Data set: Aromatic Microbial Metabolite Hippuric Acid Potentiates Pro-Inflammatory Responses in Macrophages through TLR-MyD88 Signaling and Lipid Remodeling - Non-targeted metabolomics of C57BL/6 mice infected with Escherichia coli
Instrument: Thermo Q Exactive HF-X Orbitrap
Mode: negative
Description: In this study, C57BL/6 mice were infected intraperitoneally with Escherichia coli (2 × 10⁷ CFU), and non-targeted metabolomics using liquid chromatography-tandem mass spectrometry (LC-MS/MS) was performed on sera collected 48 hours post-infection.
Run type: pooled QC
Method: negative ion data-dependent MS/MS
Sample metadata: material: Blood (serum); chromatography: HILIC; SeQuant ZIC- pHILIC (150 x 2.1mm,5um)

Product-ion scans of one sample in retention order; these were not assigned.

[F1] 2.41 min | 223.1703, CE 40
59.9671 6
74.9907 100
93.0012 22
96.9599 4
149.0098 72
206.9971 36
223.1704 60

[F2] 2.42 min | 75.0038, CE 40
66.8310 100

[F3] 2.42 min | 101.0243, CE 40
99.9259 17
100.9258 13
100.9336 42
100.9459 9
101.0251 6
101.0608 100

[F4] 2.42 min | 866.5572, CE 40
78.9592 60
125.0007 18
152.9957 14
238.1763 8
255.2334 100
283.2433 10
327.2346 27
341.2502 15
396.2042 9
400.0191 10

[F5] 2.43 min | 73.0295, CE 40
52.1453 3
52.1636 3
66.3491 3
73.0295 100

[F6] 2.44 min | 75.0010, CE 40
51.2309 83
52.0422 84
53.1096 83
54.5146 92
54.8183 75
55.7258 72
59.2743 85
59.3049 83
60.1934 85
60.8146 78
62.2178 74
64.1959 100
64.1996 74
65.3853 87
68.3424 83
68.3639 82

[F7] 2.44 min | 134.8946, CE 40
99.9260 5
107.0507 1
134.8947 100

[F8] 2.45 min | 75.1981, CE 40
56.5331 93
59.8695 100

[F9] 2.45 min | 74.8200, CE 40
53.5838 100
62.6978 92

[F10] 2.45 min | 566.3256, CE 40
59.0135 17
78.9591 100
152.9961 20
224.0696 19
238.0868 17
242.0811 11
272.8135 8
283.2428 25
297.2589 15
327.2331 64
341.2502 77
566.3314 49

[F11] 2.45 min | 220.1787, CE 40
55.0389 1
55.0468 1
55.0759 1
148.0531 7
205.1028 2
205.1235 29
205.1453 2
220.1786 100

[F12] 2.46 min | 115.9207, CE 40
50.5341 1
99.9259 38
115.9207 100

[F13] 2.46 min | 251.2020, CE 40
59.0135 2
78.0059 2
79.9573 3
120.9600 8
125.0608 3
194.0940 2
207.1392 3
251.2017 100

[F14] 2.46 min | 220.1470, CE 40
55.0362 1
55.0441 1
148.0534 7
205.1236 29
220.1471 100

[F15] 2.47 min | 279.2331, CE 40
207.0681 1
279.2331 100

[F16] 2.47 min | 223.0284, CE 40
59.9670 1
74.9907 13
93.0014 3
149.0097 9
179.1439 1
206.9973 5
223.0285 100

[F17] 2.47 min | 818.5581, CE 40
78.9590 69
96.9697 4
125.0008 29
152.9956 13
163.0171 3
179.0116 5
221.1552 4
227.0038 10
255.2333 87
279.2331 100
281.2493 3
281.7402 3
293.2474 7
304.2500 6
419.2572 14
697.4841 14
698.4865 13
741.5312 4
756.5587 5

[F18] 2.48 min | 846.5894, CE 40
78.9590 86
125.0011 36
152.9961 20
167.8132 9
228.7840 18
229.0799 8
279.2339 100
281.2488 16
283.2641 80
304.2462 12
447.2885 22
725.5170 12
726.5143 10

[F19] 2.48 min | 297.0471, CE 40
59.0137 9
149.0096 74
183.0119 44
184.0201 7
230.9078 4
264.9854 37
281.0160 15
297.0472 100

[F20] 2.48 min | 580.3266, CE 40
78.9592 100
90.0152 19
125.0007 24
132.8622 19
152.9958 79
198.0637 21
279.2350 93
304.2658 24
433.2368 65
451.2455 23

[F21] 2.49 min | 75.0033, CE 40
51.9214 97
61.7495 100
63.4669 95

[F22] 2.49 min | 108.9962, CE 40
56.0011 7
74.9968 8
76.9701 100
90.9235 9
90.9854 9
94.9809 13
108.9960 20

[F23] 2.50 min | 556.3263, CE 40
51.9377 6
78.9590 79
96.9698 14
111.9577 8
125.0010 29
152.9958 58
163.0171 6
165.9770 6
180.0194 24
227.0256 11
227.0476 13
255.2333 100
304.2521 15
384.8638 7
409.2354 61
435.2527 25
494.3300 7

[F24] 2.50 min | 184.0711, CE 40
83.0594 4
138.0658 3
140.0813 100
184.0712 79

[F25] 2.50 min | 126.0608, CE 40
55.6588 13
71.2141 14
88.0871 16
126.0611 100

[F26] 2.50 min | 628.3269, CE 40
72.1063 12
78.9590 100
108.0735 13
125.0005 18
152.9956 88
238.8727 13
304.2380 27
304.2730 20
327.2318 19
481.2375 51
488.9031 14
507.2495 19

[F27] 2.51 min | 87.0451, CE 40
51.6078 4
57.1126 4
59.2075 4
60.2031 4
67.6941 3
69.2544 4
87.0451 100

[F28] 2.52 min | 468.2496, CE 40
78.9590 100
96.9695 15
111.9566 10
122.9855 6
125.0008 32
152.9957 13
180.0200 17
217.8304 3
228.0569 8
255.2332 35
269.2137 7
304.2474 6
329.2647 4
436.2276 4
451.2467 5

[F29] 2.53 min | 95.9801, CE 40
77.9696 100
79.9574 2
95.9805 32

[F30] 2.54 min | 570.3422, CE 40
56.0769 46
78.9591 100
112.1101 44
112.8422 41
152.9952 84
200.7629 41
231.0590 50
269.2483 61
409.2393 64
423.2552 48

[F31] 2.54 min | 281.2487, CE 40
174.1455 1
281.2487 100

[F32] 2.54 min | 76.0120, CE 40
50.6310 21
58.0493 21
64.4626 22
65.9274 22
72.5450 21
76.0121 100

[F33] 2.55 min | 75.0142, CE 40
51.7273 100

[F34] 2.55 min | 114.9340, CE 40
71.0140 2
97.9313 26
114.9341 100

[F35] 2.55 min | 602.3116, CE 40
61.7819 26
78.9590 100
152.9964 39
210.3228 31
383.3335 31

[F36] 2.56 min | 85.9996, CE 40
50.9265 2
58.6133 2
82.8070 2
85.9996 100

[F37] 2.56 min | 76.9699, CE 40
59.9671 2
59.9852 3
61.9641 1
67.9286 1
76.9701 100

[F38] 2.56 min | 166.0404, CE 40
79.9574 100
80.9653 7
149.0094 2
150.0095 22

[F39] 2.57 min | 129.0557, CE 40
52.5166 84
87.9328 78
102.8319 82
124.0155 100

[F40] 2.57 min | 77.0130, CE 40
52.0281 22
59.9672 93
59.9851 93
61.9640 31
77.0129 100
